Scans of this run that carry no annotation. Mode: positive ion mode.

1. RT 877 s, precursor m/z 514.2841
(100.0470 100.00);(112.0483 33.15);(113.0199 11.16);(166.0767 20.18);(166.1172 9.97);(279.7942 26.61);(302.0362 18.16);(319.7952 45.39);(355.7568 35.64);(369.2265 12.04)

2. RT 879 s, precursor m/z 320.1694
(100.0471 100.00);(118.8798 27.44);(133.8812 13.93);(136.9252 29.35);(144.0050 13.15);(144.9032 17.72);(184.8984 14.10);(193.9958 12.76);(202.9077 28.10);(256.8242 15.42)

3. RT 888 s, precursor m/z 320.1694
(100.0495 100.00);(120.9449 6.21);(125.0621 5.96);(132.8761 9.52);(144.9069 11.10);(155.0299 9.52);(160.9120 7.24);(184.9007 29.32);(214.8536 8.65);(235.0950 6.61)

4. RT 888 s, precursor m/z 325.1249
(121.0917 49.22);(123.0635 45.95);(127.0495 29.00);(128.8694 58.06);(134.8755 23.29);(167.0556 26.05);(202.9043 100.00);(204.0983 28.39);(238.8928 52.34);(247.1255 48.56)

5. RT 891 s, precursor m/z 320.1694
(100.0468 80.76);(111.0418 28.15);(111.8936 23.91);(118.0707 28.93);(151.1422 39.14);(182.9061 29.39);(184.8994 29.39);(198.8784 26.56);(202.9037 100.00);(231.8511 25.05)

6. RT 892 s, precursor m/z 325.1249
(112.9272 13.32);(128.0558 17.09);(130.8881 100.00);(178.9015 21.73);(191.8655 36.57);(202.9121 16.96);(220.9200 56.45);(222.9144 19.07);(232.8593 13.53);(271.7371 13.48)

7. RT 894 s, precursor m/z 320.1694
(100.0455 100.00);(130.8628 8.51);(140.8821 5.28);(140.9147 4.33);(142.9066 4.79);(145.0192 3.95);(182.9059 11.03);(188.9040 10.92);(202.9074 18.48);(280.3489 6.32)

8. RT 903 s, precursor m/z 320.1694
(100.0455 100.00);(101.0521 34.79);(103.9518 16.25);(112.9026 17.09);(133.0635 21.74);(137.0551 11.74);(160.9160 17.14);(202.8987 26.86);(244.8818 12.24);(286.8033 12.04)

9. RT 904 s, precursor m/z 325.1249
(117.0674 28.56);(121.0266 100.00);(132.9937 17.90);(135.9864 61.38);(170.8648 18.65);(186.9113 38.79);(202.9024 61.18);(212.8659 16.87);(213.8298 29.13);(220.9191 18.08)

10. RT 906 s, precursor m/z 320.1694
(100.0495 47.83);(121.9913 18.24);(125.0586 27.10);(152.9034 26.07);(182.9203 14.92);(202.9046 49.29);(214.8550 15.23);(228.8782 33.30);(264.8861 16.16);(290.0983 100.00)

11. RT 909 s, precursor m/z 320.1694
(100.0513 100.00);(100.1255 26.64);(130.9636 28.34);(131.0680 33.15);(133.1005 57.08);(152.8972 42.65);(180.8918 55.03);(202.9051 87.94);(213.8456 60.94);(214.8548 33.03)

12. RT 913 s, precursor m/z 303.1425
(103.0485 49.29);(109.8619 36.23);(113.9118 32.76);(128.9954 82.96);(140.9805 39.99);(141.9585 70.02);(170.0744 32.30);(178.9067 100.00);(181.9308 33.81);(189.0195 42.43)

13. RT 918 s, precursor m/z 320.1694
(100.0484 100.00);(101.0441 67.29);(125.0589 17.83);(132.8966 26.22);(145.0181 21.42);(152.9048 25.81);(202.8986 44.34);(214.8940 40.67);(285.0878 19.46);(290.0271 18.54)

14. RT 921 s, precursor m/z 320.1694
(100.0472 100.00);(101.0482 12.68);(112.9908 24.18);(133.9221 7.09);(134.9572 9.15);(153.8999 13.51);(189.9884 15.67);(192.1063 8.03);(202.9035 25.17);(220.9249 11.10)

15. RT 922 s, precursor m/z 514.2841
(100.0459 15.43);(117.0569 11.11);(188.9214 8.80);(252.7955 100.00);(252.8962 10.72);(252.9810 13.28);(253.0153 9.19);(264.8260 14.33);(329.8403 16.37);(395.1512 11.87)

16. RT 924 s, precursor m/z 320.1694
(100.0418 100.00);(118.0671 25.15);(151.8967 48.80);(159.8938 33.23);(180.9279 26.61);(184.8970 32.15);(186.9124 29.81);(202.9064 25.46);(214.8540 35.35);(216.8677 68.70)

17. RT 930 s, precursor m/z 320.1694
(100.0492 100.00);(111.9561 5.63);(125.0581 6.33);(153.9082 8.38);(157.0328 6.74);(172.8556 27.49);(172.8913 6.12);(174.8539 10.76);(196.8642 11.58);(202.9100 20.08)

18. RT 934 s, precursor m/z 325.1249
(138.9574 29.64);(148.9224 48.12);(149.9963 47.29);(169.9557 30.13);(200.0416 38.82);(202.9094 100.00);(212.8854 30.30);(215.8655 64.36);(220.9158 76.95);(226.8422 44.90)

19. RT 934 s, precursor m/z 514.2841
(101.0571 44.38);(120.9828 31.03);(123.0770 29.08);(145.0157 31.81);(158.0697 16.36);(159.9905 14.76);(161.0827 24.58);(176.9826 28.78);(210.0979 51.12);(372.7747 100.00)

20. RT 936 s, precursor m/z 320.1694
(100.0458 100.00);(125.0586 26.81);(144.9346 17.59);(154.8945 12.47);(171.0622 14.12);(172.9281 15.32);(176.9559 18.79);(189.0984 18.24);(202.9103 30.47);(220.9092 17.87)

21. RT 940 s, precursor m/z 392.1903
(100.0484 51.03);(114.0118 34.81);(155.9924 28.22);(200.9389 22.17);(214.8582 100.00);(217.9016 40.92);(227.8390 41.43);(232.8676 95.90);(269.0739 33.94);(304.1763 69.68)

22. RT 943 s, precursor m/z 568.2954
(100.0425 100.00);(102.0888 53.71);(158.0453 11.98);(180.1014 31.84);(288.1191 12.04);(332.7838 48.80);(348.1017 36.01);(404.7947 23.28);(463.7235 14.10);(469.3148 36.08)

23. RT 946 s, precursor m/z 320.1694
(100.0469 60.55);(107.0684 15.10);(130.9257 12.57);(144.9159 14.16);(170.0888 24.01);(171.0720 14.34);(183.0397 16.82);(202.9073 18.87);(220.9238 16.21);(225.0015 100.00)

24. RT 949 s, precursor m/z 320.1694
(100.0478 100.00);(125.0569 26.42);(128.0706 29.66);(153.0902 12.39);(159.8942 19.69);(184.8970 11.24);(199.0774 16.42);(200.9251 15.65);(202.9092 29.17);(255.8369 13.99)

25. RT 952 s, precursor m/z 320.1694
(100.0439 100.00);(100.9678 7.56);(103.0146 7.56);(108.0787 22.16);(144.9120 19.29);(152.9016 22.08);(168.8964 13.06);(170.8580 11.89);(182.0733 7.76);(282.1290 16.98)

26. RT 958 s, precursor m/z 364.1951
(100.0482 100.00);(140.9091 14.58);(166.9689 25.56);(168.0625 19.51);(175.9379 35.84);(214.8562 43.09);(232.8619 60.60);(249.8639 16.54);(266.2827 32.52);(267.1369 22.36)

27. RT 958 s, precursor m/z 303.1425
(100.0383 100.00);(115.0542 99.46);(127.9996 65.14);(128.9956 47.51);(137.0132 49.61);(156.9200 50.10);(186.9139 99.85);(191.0396 60.64);(201.8450 74.51);(210.0593 52.73)

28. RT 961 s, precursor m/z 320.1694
(100.0482 100.00);(125.0600 15.83);(152.9052 13.59);(160.9216 12.76);(180.8675 8.37);(188.8955 17.40);(202.9045 30.44);(215.8635 6.99);(220.9143 10.70);(229.8613 7.96)

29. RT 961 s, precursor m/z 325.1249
(102.0546 49.29);(105.0705 41.94);(119.0617 34.47);(128.8736 24.43);(135.0392 22.69);(177.8849 18.54);(202.9088 100.00);(204.9010 22.02);(227.8711 41.60);(228.8818 22.57)

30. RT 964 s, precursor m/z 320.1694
(100.0460 39.92);(101.1076 33.01);(111.0412 58.35);(124.9575 29.27);(125.0624 43.29);(184.9005 38.65);(197.0177 76.56);(202.9199 62.70);(216.8530 100.00);(244.8722 29.74)

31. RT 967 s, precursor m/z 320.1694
(100.0466 100.00);(100.0967 7.14);(114.9252 7.67);(114.9594 20.19);(125.0631 27.22);(152.8997 8.73);(158.1161 10.83);(182.8596 14.05);(201.8787 13.49);(202.9067 22.80)

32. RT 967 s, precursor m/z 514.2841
(100.0472 100.00);(112.0435 90.09);(127.0318 26.15);(149.0896 53.56);(173.0245 49.37);(215.0587 38.57);(220.8791 32.06);(285.8002 72.75);(366.2847 43.95);(371.1865 30.69)

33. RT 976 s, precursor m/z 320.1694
(100.0444 100.00);(114.9649 35.40);(140.9526 33.79);(147.0096 34.79);(152.9300 20.75);(202.9104 49.95);(213.8695 24.99);(220.9195 22.28);(256.8288 43.53);(262.8453 28.20)

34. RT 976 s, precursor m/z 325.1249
(101.0527 54.15);(136.0704 25.71);(138.9570 32.03);(144.9083 45.61);(164.8805 61.62);(180.8596 30.08);(202.9035 32.40);(203.8197 63.87);(204.8802 26.88);(220.9207 100.00)

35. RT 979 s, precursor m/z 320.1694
(100.0454 60.89);(101.0487 43.63);(105.0630 17.33);(123.0498 62.01);(154.0590 27.81);(154.9197 47.31);(172.0060 18.77);(202.9072 100.00);(256.8099 20.32);(273.7192 17.24)

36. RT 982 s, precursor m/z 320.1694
(100.0470 100.00);(101.0491 29.69);(136.1155 12.33);(148.9616 23.14);(162.8332 25.93);(181.0973 13.90);(189.0396 36.21);(195.1643 13.87);(202.8998 31.69);(256.8284 24.01)

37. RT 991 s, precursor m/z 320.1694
(100.0469 100.00);(125.0587 15.87);(148.9755 15.62);(150.9028 19.63);(152.8954 20.18);(183.9044 12.93);(189.0996 16.04);(220.9231 13.67);(231.8632 18.51);(231.9837 15.73)

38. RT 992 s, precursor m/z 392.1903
(100.0439 100.00);(101.0475 49.32);(112.1491 26.78);(152.9123 17.19);(188.1151 29.03);(216.1856 23.46);(228.8914 43.80);(232.8486 39.65);(262.8494 29.32);(289.8371 49.85)

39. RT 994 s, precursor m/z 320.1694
(100.0454 100.00);(101.0432 12.65);(125.0562 27.10);(153.8637 35.50);(171.0622 19.15);(200.9215 11.68);(202.9093 17.30);(214.8286 15.48);(220.8638 12.22);(234.9348 35.50)

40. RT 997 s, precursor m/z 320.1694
(100.0433 93.55);(101.0546 28.37);(102.9927 24.46);(125.0567 39.58);(126.0633 22.53);(158.9135 30.96);(200.9186 21.44);(202.9126 68.85);(220.9137 100.00);(276.8300 42.46)

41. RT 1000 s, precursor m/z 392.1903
(100.0458 100.00);(136.9342 53.03);(140.9139 26.49);(155.0911 40.11);(159.0769 38.96);(168.9268 24.35);(172.9371 64.45);(232.8710 29.52);(249.8642 29.54);(286.8140 24.27)

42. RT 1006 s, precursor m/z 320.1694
(100.0470 100.00);(129.8754 15.87);(140.9508 23.56);(144.9243 13.26);(158.9512 14.45);(159.8963 27.91);(186.9141 29.17);(190.9386 12.45);(202.9105 67.97);(204.0916 18.58)

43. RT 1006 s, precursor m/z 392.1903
(100.0466 100.00);(101.0422 24.44);(118.0813 30.30);(151.1074 22.79);(216.2534 21.74);(232.8652 35.52);(236.9485 27.37);(243.0841 33.72);(249.2836 24.85);(253.8663 17.60)

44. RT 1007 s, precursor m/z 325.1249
(101.0559 17.48);(109.0463 100.00);(112.8952 12.19);(116.0494 39.45);(121.0980 24.33);(126.8746 18.77);(142.9395 12.85);(146.0955 23.69);(202.8976 38.26);(219.0645 28.93)

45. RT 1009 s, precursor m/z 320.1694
(100.0479 100.00);(101.9466 6.43);(109.0741 12.41);(118.9250 10.60);(125.0595 55.03);(128.9452 13.33);(149.0878 6.00);(200.9299 19.53);(202.9064 33.86);(260.7275 6.22)

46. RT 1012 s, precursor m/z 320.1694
(100.0493 100.00);(116.8725 7.89);(126.0560 14.93);(130.8710 14.31);(140.9450 25.46);(177.0054 15.62);(182.1065 15.58);(182.9019 15.66);(202.9042 32.50);(215.8625 9.09)

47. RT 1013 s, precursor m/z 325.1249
(108.0771 50.59);(109.0412 53.27);(135.0462 36.21);(140.0503 100.00);(150.1131 53.91);(158.0412 33.76);(202.9088 29.05);(206.1054 34.99);(227.8674 41.94);(234.0591 39.18)

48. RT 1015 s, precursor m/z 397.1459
(117.0602 47.31);(123.0736 33.74);(214.8570 43.65);(217.1008 59.28);(221.8895 44.12);(227.1487 37.60);(232.8614 100.00);(270.8198 68.95);(289.8325 34.45);(294.8417 25.95)

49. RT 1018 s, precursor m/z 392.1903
(100.0464 100.00);(115.0051 29.08);(136.9311 9.41);(150.0897 17.22);(157.0870 8.87);(196.9388 9.05);(216.8878 8.75);(232.8666 14.53);(292.8428 26.37);(305.8099 8.16)

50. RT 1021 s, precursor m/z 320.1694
(100.0476 100.00);(102.0126 31.40);(120.9699 29.49);(121.0945 58.40);(122.9436 40.89);(158.8883 27.39);(169.9776 50.68);(170.8617 60.94);(213.8550 44.21);(231.8778 36.89)

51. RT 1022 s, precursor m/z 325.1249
(109.0432 100.00);(110.0481 71.24);(129.0672 29.52);(166.0602 26.46);(202.9081 32.13);(218.0542 14.81);(223.0488 15.65);(233.0733 22.53);(234.0679 31.84);(241.0822 25.27)

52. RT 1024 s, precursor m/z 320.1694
(100.0433 100.00);(120.8805 30.05);(122.9330 37.96);(125.1192 43.51);(140.9498 32.71);(156.8887 23.99);(166.0730 27.61);(200.9276 21.50);(202.9087 56.54);(256.8322 32.25)

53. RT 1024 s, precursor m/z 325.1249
(109.0448 100.00);(110.0492 23.52);(119.0844 27.12);(191.0618 16.06);(220.9151 19.17);(221.0560 18.24);(227.0715 54.05);(241.0562 23.73);(246.0641 16.71);(247.0816 32.30)

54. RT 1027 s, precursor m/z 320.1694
(100.0486 100.00);(109.0982 34.30);(122.0924 27.54);(141.0630 20.52);(141.9975 15.16);(197.8694 11.81);(199.1196 11.87);(202.9013 36.30);(216.8746 13.24);(249.8130 16.61)

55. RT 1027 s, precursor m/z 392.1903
(100.0431 100.00);(101.0522 19.71);(136.9310 22.47);(155.0808 23.52);(171.0629 16.88);(172.0628 35.74);(198.8791 28.42);(223.8273 19.46);(262.0400 13.59);(266.1090 18.77)

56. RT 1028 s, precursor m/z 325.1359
(109.0446 100.00);(110.0476 9.64);(121.0449 8.18);(140.0411 8.55);(166.0601 13.81);(215.0868 7.50);(220.0642 10.46);(227.0688 16.08);(246.0722 11.07);(270.8135 8.06)

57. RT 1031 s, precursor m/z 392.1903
(100.0439 100.00);(101.0505 66.99);(155.0403 54.39);(156.8831 25.78);(159.1014 40.21);(202.9062 35.42);(224.9559 41.14);(232.8743 54.54);(260.0298 24.69);(292.8454 54.49)

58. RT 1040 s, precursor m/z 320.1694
(100.0459 100.00);(100.0966 8.47);(101.0448 32.23);(103.0002 9.66);(122.9450 17.41);(122.9766 13.92);(183.0339 11.34);(184.8900 39.11);(202.9029 25.71);(274.8294 23.72)

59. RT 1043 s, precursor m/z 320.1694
(100.0469 100.00);(112.9606 34.94);(125.0538 27.71);(146.9290 21.11);(151.0124 30.42);(153.9230 34.45);(217.0725 32.54);(219.9992 46.46);(310.7581 20.10);(318.0313 29.76)

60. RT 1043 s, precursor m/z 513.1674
(100.0451 100.00);(100.0943 45.21);(113.0609 89.40);(177.1132 36.01);(186.1330 36.43);(277.1199 51.37);(294.9766 23.38);(318.0195 19.65);(343.0655 27.81);(358.0386 28.91)

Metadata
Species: Homo sapiens
Instrument: 6530 QTOF
Sample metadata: time: 0 h
Data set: sildenafil human invitro metabolites as time
